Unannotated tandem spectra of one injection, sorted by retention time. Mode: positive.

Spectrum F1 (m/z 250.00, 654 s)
51.023 (205)
53.039 (386)
55.055 (258)
59.061 (762)
65.039 (542)
67.054 (270)
77.041 (479)
79.059 (528)
81.077 (344)
89.045 (250)
91.059 (999)
93.074 (213)
95.053 (396)
102.049 (231)
103.056 (263)
105.046 (271)
105.071 (325)
107.087 (206)
115.054 (896)
119.086 (219)
128.062 (488)
147.117 (525)
152.062 (241)
162.128 (233)
175.112 (205)
177.127 (284)
193.005 (258)
205.122 (466)

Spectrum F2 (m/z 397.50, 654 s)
53.039 (41)
55.055 (68)
59.061 (999)
65.039 (42)
67.054 (75)
69.034 (85)
77.041 (51)
79.059 (112)
81.077 (63)
87.050 (56)
89.066 (47)
91.059 (180)
93.074 (53)
95.053 (53)
103.057 (56)
105.071 (77)
115.054 (97)
128.062 (63)
129.070 (40)
165.070 (50)

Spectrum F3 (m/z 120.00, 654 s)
50.015 (333)
51.023 (621)
53.002 (102)
53.039 (331)
55.055 (347)
57.070 (107)
60.045 (353)
63.023 (179)
65.039 (369)
67.054 (331)
69.045 (170)
69.070 (120)
74.015 (114)
77.041 (309)
79.059 (404)
81.077 (256)
82.060 (378)
91.059 (771)
92.055 (149)
93.074 (210)
95.053 (369)
95.090 (124)
96.049 (159)
103.057 (999)
105.046 (280)
105.071 (473)
109.052 (223)
110.060 (166)

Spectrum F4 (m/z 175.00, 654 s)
51.023 (701)
53.039 (421)
63.023 (324)
65.039 (706)
67.054 (290)
77.041 (608)
79.059 (462)
81.077 (352)
89.045 (392)
91.059 (897)
93.074 (390)
95.053 (421)
95.090 (275)
103.056 (684)
105.046 (305)
105.071 (646)
107.074 (318)
107.087 (346)
115.054 (461)
119.085 (362)
130.065 (999)
131.049 (653)
146.060 (326)
147.092 (322)
148.076 (515)
152.107 (358)
160.076 (304)
164.107 (520)

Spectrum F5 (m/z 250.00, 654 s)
53.039 (375)
55.055 (253)
59.061 (714)
65.039 (570)
67.054 (290)
75.025 (284)
77.041 (500)
79.059 (519)
81.077 (358)
89.045 (237)
91.059 (999)
95.053 (360)
102.049 (342)
103.056 (261)
105.046 (291)
105.071 (310)
107.087 (213)
115.054 (813)
119.085 (232)
128.062 (502)
145.101 (224)
147.117 (442)
152.062 (236)
162.128 (216)
177.127 (273)
193.005 (644)
195.002 (213)
205.122 (428)

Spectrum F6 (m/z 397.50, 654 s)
53.039 (41)
55.055 (73)
59.061 (999)
65.039 (43)
67.054 (76)
69.034 (113)
77.041 (50)
79.059 (111)
81.077 (63)
87.050 (60)
91.059 (182)
93.074 (55)
95.053 (53)
103.057 (57)
105.071 (75)
115.054 (97)
128.062 (64)
129.070 (43)
155.070 (45)
165.070 (48)

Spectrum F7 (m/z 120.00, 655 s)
50.015 (377)
51.023 (643)
53.039 (354)
55.055 (414)
57.070 (124)
60.045 (417)
63.023 (209)
65.039 (411)
67.054 (454)
69.045 (175)
69.070 (115)
74.015 (126)
77.041 (305)
79.059 (476)
81.077 (271)
82.060 (423)
91.059 (906)
92.055 (221)
93.074 (223)
95.053 (403)
95.090 (154)
96.049 (156)
103.057 (999)
105.046 (322)
105.071 (552)
109.052 (261)
110.060 (185)
115.054 (129)

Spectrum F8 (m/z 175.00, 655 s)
51.023 (698)
53.039 (451)
63.023 (320)
65.039 (749)
67.054 (275)
77.041 (573)
79.059 (485)
81.077 (355)
89.045 (449)
91.059 (999)
93.074 (451)
95.053 (459)
95.090 (314)
103.056 (681)
105.046 (330)
105.071 (667)
107.074 (291)
107.087 (353)
115.054 (500)
119.086 (399)
130.065 (996)
131.049 (641)
146.060 (372)
147.092 (355)
148.076 (487)
152.107 (419)
160.076 (289)
164.107 (481)

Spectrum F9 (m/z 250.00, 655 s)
53.039 (323)
55.054 (199)
59.061 (588)
65.039 (421)
67.054 (215)
75.025 (401)
77.041 (388)
79.059 (396)
81.077 (246)
89.045 (200)
91.059 (769)
95.053 (290)
95.090 (161)
102.049 (405)
103.056 (201)
105.046 (212)
105.071 (226)
115.054 (636)
119.085 (164)
128.062 (387)
145.101 (170)
147.117 (297)
152.062 (174)
177.127 (211)
187.112 (164)
193.005 (999)
195.002 (340)
205.122 (353)

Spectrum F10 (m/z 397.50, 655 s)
55.055 (65)
59.061 (999)
67.054 (71)
69.034 (102)
77.041 (47)
79.059 (97)
81.077 (59)
87.050 (56)
91.059 (162)
93.074 (51)
95.053 (46)
103.057 (49)
105.071 (68)
115.054 (81)
128.062 (58)
155.070 (45)
165.070 (43)

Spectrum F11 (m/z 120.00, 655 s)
50.015 (377)
51.023 (629)
53.039 (361)
55.054 (466)
60.045 (452)
63.023 (232)
65.039 (438)
67.054 (472)
69.045 (171)
69.070 (130)
74.015 (129)
77.041 (303)
79.059 (510)
81.077 (302)
82.060 (439)
91.059 (999)
92.055 (285)
93.074 (258)
95.053 (365)
95.090 (157)
96.049 (165)
103.056 (952)
105.046 (295)
105.071 (542)
109.052 (248)
110.060 (198)
115.054 (125)
118.065 (136)

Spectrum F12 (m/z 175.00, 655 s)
51.023 (639)
53.039 (387)
63.023 (375)
65.039 (745)
75.025 (344)
77.041 (570)
79.059 (427)
81.077 (364)
89.045 (440)
91.059 (999)
93.074 (407)
95.053 (450)
95.090 (287)
103.056 (588)
105.046 (327)
105.071 (653)
107.087 (352)
115.054 (534)
119.086 (359)
130.065 (889)
131.049 (522)
146.060 (446)
147.092 (299)
148.076 (441)
148.112 (318)
152.107 (405)
164.107 (436)
165.010 (434)

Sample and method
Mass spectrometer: Q Exactive HF-X
Preparation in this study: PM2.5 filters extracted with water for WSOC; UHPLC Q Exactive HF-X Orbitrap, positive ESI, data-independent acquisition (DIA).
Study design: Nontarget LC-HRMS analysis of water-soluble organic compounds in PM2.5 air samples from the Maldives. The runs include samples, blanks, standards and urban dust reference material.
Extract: water (water-soluble organic compounds)
Material: urban dust reference material
Run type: standard
Data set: MCOH LC-Orbitrap HRMS ESI+ WSOC Dataset
Keywords: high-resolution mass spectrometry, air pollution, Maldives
